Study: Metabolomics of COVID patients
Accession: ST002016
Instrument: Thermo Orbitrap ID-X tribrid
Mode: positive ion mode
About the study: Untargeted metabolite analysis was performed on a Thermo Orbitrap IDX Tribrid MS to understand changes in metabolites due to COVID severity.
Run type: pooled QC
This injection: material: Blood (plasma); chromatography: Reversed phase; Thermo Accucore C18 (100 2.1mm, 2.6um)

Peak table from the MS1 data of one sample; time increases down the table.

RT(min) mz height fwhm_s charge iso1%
9.00 235.086 7.5e5 20 - -
9.00 119.082 2.2e5 51 - -
9.00 235.075 1.6e5 4 - -
9.02 182.902 3.2e5 110 - -
9.02 104.948 2.9e5 33 - -
9.02 235.099 7.9e5 6 - -
9.03 293.108 2.4e5 17 - -
9.03 159.117 2.0e5 5 - -
9.04 70.981 7.8e5 9 - -
9.04 160.060 5.8e5 43 - -
9.05 248.053 2.0e5 7 - -
9.05 518.113 1.8e5 8 - -
9.06 235.106 1.7e5 6 - -
9.08 432.202 2.2e5 5 1 26
9.08 368.087 1.7e5 7 - -
9.09 84.045 3.8e5 5 - -
9.09 130.065 3.5e5 12 - -
9.09 301.119 2.0e5 6 - -
9.09 319.129 1.9e5 6 - -
9.11 70.981 6.8e5 5 - -
9.12 134.959 1.4e6 17 - -
9.13 185.117 5.9e5 5 1 9
9.13 369.025 1.6e5 43 - -
9.14 211.094 9.3e5 5 1 13
9.14 227.059 2.6e5 5 - -
9.14 293.108 1.8e5 13 - -
9.15 203.128 4.4e5 5 - -
9.15 144.992 3.3e5 65 - -
9.15 273.065 2.6e5 5 - -
9.15 135.081 2.3e5 9 - -
9.15 125.096 2.0e5 8 - -
9.15 171.102 1.9e5 6 - -
9.16 217.144 6.5e5 5 1 13
9.16 159.076 5.9e5 38 - -
9.16 109.101 5.5e5 3 - -
9.16 149.096 2.1e5 8 - -
9.17 102.055 1.5e6 23 - -
9.17 351.013 6.3e5 321 - -
9.17 120.979 5.6e5 40 - -
9.17 129.030 3.3e5 152 - -
9.17 74.097 2.8e5 41 - -
9.17 257.057 2.8e5 4 - -
9.17 316.131 2.3e5 6 - -
9.18 169.086 1.8e5 18 - -
9.20 70.981 9.2e5 5 - -
9.21 109.101 7.8e5 6 - -
9.21 155.107 5.5e5 10 - -
9.21 88.040 2.9e5 51 - -
9.21 261.063 1.4e5 8 - -
9.22 101.009 1.5e6 8 - -
9.22 211.064 2.8e5 8 - -
9.22 235.104 2.0e5 16 - -
9.23 227.125 7.5e5 9 1 14
9.23 235.085 6.4e5 25 - -
9.23 84.045 4.6e5 8 - -
9.23 187.133 3.4e5 9 - -
9.23 125.039 1.6e5 70 - -
9.24 134.959 1.4e6 4 - -
9.24 354.072 7.9e5 6 1 20
9.24 195.099 4.2e5 10 1 12
9.24 257.070 3.5e5 8 - -
9.25 447.214 1.8e5 6 - -
9.27 293.108 1.7e5 8 - -
9.27 136.022 1.6e5 9 - -
9.27 447.973 1.5e5 11 - -
9.27 322.180 1.8e5 5 - -
9.28 70.981 7.3e5 5 - -
9.28 190.086 5.2e5 4 - -
9.28 130.065 2.3e5 6 - -
9.28 265.151 1.8e5 4 - -
9.30 235.082 1.8e5 12 - -
9.30 293.088 1.6e5 5 - -
9.31 70.981 7.6e5 3 - -
9.31 235.102 3.3e5 43 - -
9.31 336.064 2.6e5 9 - -
9.31 145.050 2.5e5 53 - -
9.31 174.991 2.2e5 28 - -
9.34 293.138 2.3e5 6 - -
9.34 329.077 2.3e5 5 - -
9.35 134.959 1.7e6 7 - -
9.35 238.090 2.7e5 6 1 12
9.37 101.009 1.5e6 8 1 2
9.38 85.963 1.8e5 109 - -
9.38 403.983 1.7e5 27 - -
9.39 134.997 4.1e5 114 - -
9.40 70.981 8.1e5 5 - -
9.40 84.045 4.9e5 11 - -
9.42 101.009 1.5e6 3 - -
9.42 106.964 5.9e5 51 - -
9.44 354.127 6.3e5 6 - -
9.44 166.985 6.0e5 45 - -
9.45 288.004 1.1e6 258 - -
9.45 88.953 3.2e5 162 - -
9.46 187.071 1.6e6 23 - -
9.49 70.981 9.3e5 7 - -
9.49 319.045 1.5e5 92 - -
9.51 362.117 3.2e5 5 1 18
9.52 244.014 4.3e5 124 - -
9.52 309.986 1.6e5 36 - -
9.54 312.217 7.7e5 6 1 20
9.54 123.003 3.2e5 94 - -
9.54 106.944 1.8e5 34 - -
9.54 155.030 1.7e5 83 - -
9.55 400.077 5.7e5 5 1 20
9.55 367.991 5.6e5 179 - -
9.55 330.228 2.5e5 8 - -
9.56 162.991 2.2e5 46 - -
9.58 235.100 6.7e5 41 - -
9.58 127.035 5.7e5 86 - -
9.58 407.197 3.7e5 5 1 20
9.58 216.911 2.9e5 55 - -
9.59 70.981 8.0e5 5 - -
9.59 291.012 2.5e5 25 - -
9.60 116.948 6.5e5 39 - -
9.60 235.086 4.7e5 22 - -
9.60 187.126 3.8e5 5 - -
9.60 139.075 1.5e5 24 - -
9.60 91.957 1.5e5 27 - -
9.61 123.003 2.8e5 13 - -
9.62 235.098 5.9e5 5 - -
9.62 245.070 5.4e5 4 - -
9.62 183.099 2.8e5 5 - -
9.62 125.096 1.6e5 6 - -
9.62 177.091 1.6e5 7 - -
9.63 190.090 3.5e5 40 1 12
9.64 331.209 8.3e5 10 1 18
9.64 168.980 4.1e5 27 - -
9.64 309.227 3.9e5 10 - -
9.64 287.233 3.2e5 5 1 19
9.64 144.981 2.7e5 80 - -
9.64 223.094 2.2e5 8 - -
9.65 149.012 5.0e5 112 - -
9.65 108.959 3.4e5 43 - -
9.65 209.115 3.3e5 4 - -
9.65 103.006 2.4e5 25 - -
9.65 132.044 1.8e5 21 - -
9.65 201.149 1.6e5 5 - -
9.66 120.979 9.2e5 28 - -
9.66 152.969 5.4e5 19 - -
9.66 104.948 4.8e5 41 - -
9.66 89.961 4.3e5 30 - -
9.66 169.122 1.5e5 8 - -
9.67 106.964 8.7e5 16 - -
9.67 70.981 8.5e5 4 - -
9.67 118.944 3.1e5 28 - -
9.67 138.952 1.7e5 20 - -
9.67 90.949 1.5e5 26 - -
9.68 312.217 9.4e5 5 1 17
9.68 131.961 6.0e5 71 - -
9.68 342.264 2.8e5 5 - -
9.68 102.009 2.6e5 37 - -
9.68 120.959 2.2e5 24 - -
9.68 154.965 2.1e5 20 - -
9.69 133.035 9.6e5 74 - -
9.69 166.985 9.5e5 24 - -
9.69 118.964 5.0e5 30 - -
9.69 122.975 3.9e5 26 - -
9.69 88.953 2.7e5 21 - -
9.70 595.349 1.5e5 4 - -
9.70 191.972 1.5e5 18 - -
9.71 257.074 4.4e5 130 - -
9.71 135.032 1.5e5 21 - -
9.72 121.987 2.5e5 28 - -
9.72 689.878 1.6e5 3 2 60
9.73 116.948 7.0e5 8 - -
9.73 336.217 6.0e5 5 1 17
9.73 173.962 2.3e5 19 - -
9.73 260.201 1.5e5 5 - -
9.73 135.081 1.5e5 11 - -
9.74 195.099 8.2e5 4 1 10
9.74 230.212 6.0e5 8 1 17
9.74 95.086 3.8e5 7 - -
9.74 257.070 2.9e5 4 - -
9.74 109.101 2.7e5 7 - -
9.76 155.107 1.3e6 4 1 7
9.76 119.019 5.2e5 96 - -
9.76 272.222 3.8e5 9 1 15
9.76 119.086 3.1e5 172 - -
9.76 137.096 3.1e5 5 - -
9.76 360.275 2.3e5 6 1 25
9.77 304.285 3.1e5 9 1 16
9.77 159.982 2.0e5 19 - -
9.78 205.988 1.6e5 21 - -
9.79 314.233 5.6e5 4 1 21
9.79 216.160 2.2e5 5 - -
9.79 498.108 1.9e5 6 - -
9.79 238.141 1.8e5 3 - -
9.79 464.218 1.5e5 4 - -
9.80 198.149 7.5e5 4 1 12
9.80 97.065 2.1e5 18 - -
9.82 519.147 1.1e6 5 1 32
9.82 123.081 3.8e5 37 1 11
9.82 535.112 3.4e5 6 1 25
9.82 514.192 2.4e5 5 1 30
9.82 169.086 1.9e5 25 - -
9.83 207.065 4.9e5 5 - -
9.83 200.165 4.5e5 5 - -
9.84 302.233 4.9e5 6 1 26
9.84 255.113 1.6e5 4 - -
9.84 183.102 1.6e5 19 - -
